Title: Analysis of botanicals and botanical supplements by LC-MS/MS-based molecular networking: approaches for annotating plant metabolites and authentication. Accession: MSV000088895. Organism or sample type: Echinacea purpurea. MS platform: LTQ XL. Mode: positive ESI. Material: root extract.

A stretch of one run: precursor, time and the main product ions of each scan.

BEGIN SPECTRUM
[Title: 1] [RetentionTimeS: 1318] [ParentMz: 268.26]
idx ProductMz INTENSITY
1 95.04 10
2 123.04 10
3 128.99 8
4 141.02 61
5 143.00 8
6 153.29 15
7 153.96 57
8 156.92 9
9 165.02 6
10 166.23 6
11 167.00 50
12 168.89 58
13 170.02 7
14 170.94 6
15 179.14 7
16 182.14 7
17 184.06 36
18 185.12 19
19 194.28 10
20 195.06 58
21 196.17 11
22 197.11 23
23 198.02 6
24 208.27 5
25 209.96 16
26 211.08 21
27 212.12 100
28 226.12 11
29 232.01 6
30 240.13 28
31 250.22 54
32 251.17 6
33 252.12 7
34 253.15 7
35 258.61 6
36 268.17 17
END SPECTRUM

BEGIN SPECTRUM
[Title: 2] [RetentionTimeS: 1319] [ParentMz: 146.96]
idx ProductMz INTENSITY
1 66.87 4
2 68.98 2
3 80.97 6
4 90.86 33
5 92.87 3
6 104.81 96
7 105.77 7
8 117.95 6
9 118.94 100
10 146.98 25
END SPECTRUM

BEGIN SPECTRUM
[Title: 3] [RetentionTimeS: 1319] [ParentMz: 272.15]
idx ProductMz INTENSITY
1 80.92 4
2 90.90 16
3 104.90 12
4 114.90 13
5 116.84 57
6 118.98 5
7 128.05 7
8 128.91 35
9 130.93 56
10 132.97 13
11 141.87 13
12 142.97 17
13 144.08 7
14 144.93 5
15 145.97 4
16 156.99 46
17 158.90 34
18 160.03 14
19 160.96 15
20 167.03 8
21 172.94 4
22 173.93 14
23 175.09 4
24 184.11 11
25 185.06 32
26 186.97 6
27 192.01 12
28 201.12 11
29 202.04 100
30 216.12 6
31 230.14 10
32 240.16 23
33 241.15 5
34 243.14 17
35 244.10 37
36 254.20 17
END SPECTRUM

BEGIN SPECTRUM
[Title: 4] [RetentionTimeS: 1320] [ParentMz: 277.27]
idx ProductMz INTENSITY
1 90.91 11
2 92.83 22
3 94.88 11
4 106.94 21
5 109.04 9
6 118.97 9
7 121.01 39
8 130.93 8
9 132.97 18
10 135.01 76
11 144.96 13
12 147.06 15
13 148.99 100
14 159.03 17
15 161.07 26
16 163.02 50
17 171.07 9
18 173.09 13
19 175.05 20
20 177.01 24
21 178.98 9
22 181.04 14
23 185.08 19
24 189.16 11
25 195.02 25
26 199.05 14
27 203.12 16
28 207.04 20
29 213.14 14
30 217.02 16
31 221.19 33
32 230.96 18
33 235.13 62
34 236.10 19
35 241.12 45
36 259.12 71
END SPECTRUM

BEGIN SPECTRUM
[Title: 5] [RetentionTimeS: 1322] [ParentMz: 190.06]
idx ProductMz INTENSITY
1 104.95 4
2 106.99 2
3 118.91 3
4 122.15 3
5 131.01 7
6 134.03 10
7 142.99 2
8 144.92 74
9 146.17 2
10 146.98 16
11 147.92 17
12 154.94 7
13 162.09 11
14 172.00 15
15 173.03 100
16 190.13 8
END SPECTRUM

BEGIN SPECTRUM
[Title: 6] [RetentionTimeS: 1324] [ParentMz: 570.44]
idx ProductMz INTENSITY
1 192.97 4
2 216.98 6
3 219.03 8
4 221.16 5
5 231.10 6
6 232.12 5
7 233.07 18
8 235.01 6
9 243.08 4
10 245.06 5
11 249.14 5
12 255.09 5
13 257.00 8
14 260.10 6
15 261.17 8
16 265.14 5
17 271.02 5
18 275.20 7
19 277.15 5
20 279.11 6
21 281.07 6
22 283.13 4
23 288.12 5
24 293.13 8
25 294.36 5
26 295.21 7
27 297.13 5
28 306.21 31
29 309.16 8
30 311.20 7
31 318.89 6
32 320.13 10
33 321.22 14
34 426.35 15
35 486.36 100
36 552.47 11
END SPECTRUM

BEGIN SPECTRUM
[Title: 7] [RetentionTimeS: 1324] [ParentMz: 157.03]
idx ProductMz INTENSITY
1 99.92 2
2 114.93 7
3 127.88 7
4 128.95 100
5 141.04 5
6 141.93 46
7 156.96 24
END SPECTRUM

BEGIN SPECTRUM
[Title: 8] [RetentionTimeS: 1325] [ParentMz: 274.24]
idx ProductMz INTENSITY
1 91.92 9
2 116.83 38
3 117.97 34
4 119.05 28
5 128.95 26
6 130.00 33
7 130.97 42
8 131.98 53
9 133.04 26
10 133.98 10
11 143.00 17
12 144.03 21
13 145.04 20
14 157.09 20
15 157.96 31
16 159.02 34
17 160.19 34
18 161.01 43
19 161.98 15
20 163.08 18
21 169.12 14
22 172.03 11
23 174.07 11
24 175.05 16
25 176.03 14
26 185.98 23
27 187.04 35
28 193.11 10
29 201.03 9
30 202.19 15
31 203.05 63
32 204.05 100
33 232.15 14
34 246.17 45
35 256.13 35
36 274.15 18
END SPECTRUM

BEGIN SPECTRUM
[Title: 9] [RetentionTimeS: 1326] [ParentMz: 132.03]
idx ProductMz INTENSITY
1 91.03 17
2 91.99 21
3 103.93 10
4 104.84 3
5 115.85 5
6 116.88 51
7 127.84 1
8 131.97 100
END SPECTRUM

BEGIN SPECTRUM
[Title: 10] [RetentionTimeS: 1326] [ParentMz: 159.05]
idx ProductMz INTENSITY
1 66.86 2
2 78.82 2
3 80.91 3
4 90.94 4
5 104.91 15
6 116.85 65
7 118.79 2
8 128.81 3
9 130.96 100
10 140.90 2
11 143.99 12
12 159.07 26
END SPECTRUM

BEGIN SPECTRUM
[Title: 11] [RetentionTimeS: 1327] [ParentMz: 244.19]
idx ProductMz INTENSITY
1 90.79 12
2 102.90 2
3 104.94 8
4 114.95 4
5 115.98 4
6 116.93 62
7 127.96 8
8 128.98 18
9 129.89 8
10 130.96 24
11 131.93 7
12 133.02 2
13 140.04 3
14 142.98 36
15 144.95 100
16 146.00 10
17 146.98 3
18 148.02 8
19 153.01 4
20 155.91 3
21 156.97 7
22 158.19 3
23 158.93 4
24 160.04 7
25 161.05 3
26 166.04 5
27 170.05 5
28 170.94 41
29 172.05 2
30 173.12 6
31 174.02 26
32 187.11 3
33 187.99 49
34 201.95 7
35 216.21 20
36 244.12 3
END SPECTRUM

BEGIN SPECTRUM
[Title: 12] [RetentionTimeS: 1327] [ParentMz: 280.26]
idx ProductMz INTENSITY
1 118.87 15
2 122.90 15
3 127.90 17
4 131.24 12
5 146.98 30
6 148.90 23
7 162.29 15
8 180.15 21
9 195.79 42
10 202.30 15
11 202.99 69
12 206.06 17
13 209.26 13
14 210.38 15
15 216.88 13
16 220.15 13
17 221.24 19
18 223.45 19
19 224.19 14
20 225.12 16
21 233.86 18
22 237.04 28
23 238.08 24
24 238.97 58
25 240.02 13
26 243.67 41
27 245.16 14
28 249.09 11
29 250.21 15
30 252.17 21
31 253.14 44
32 262.27 100
33 263.18 13
34 265.03 85
35 266.27 54
36 280.15 62
END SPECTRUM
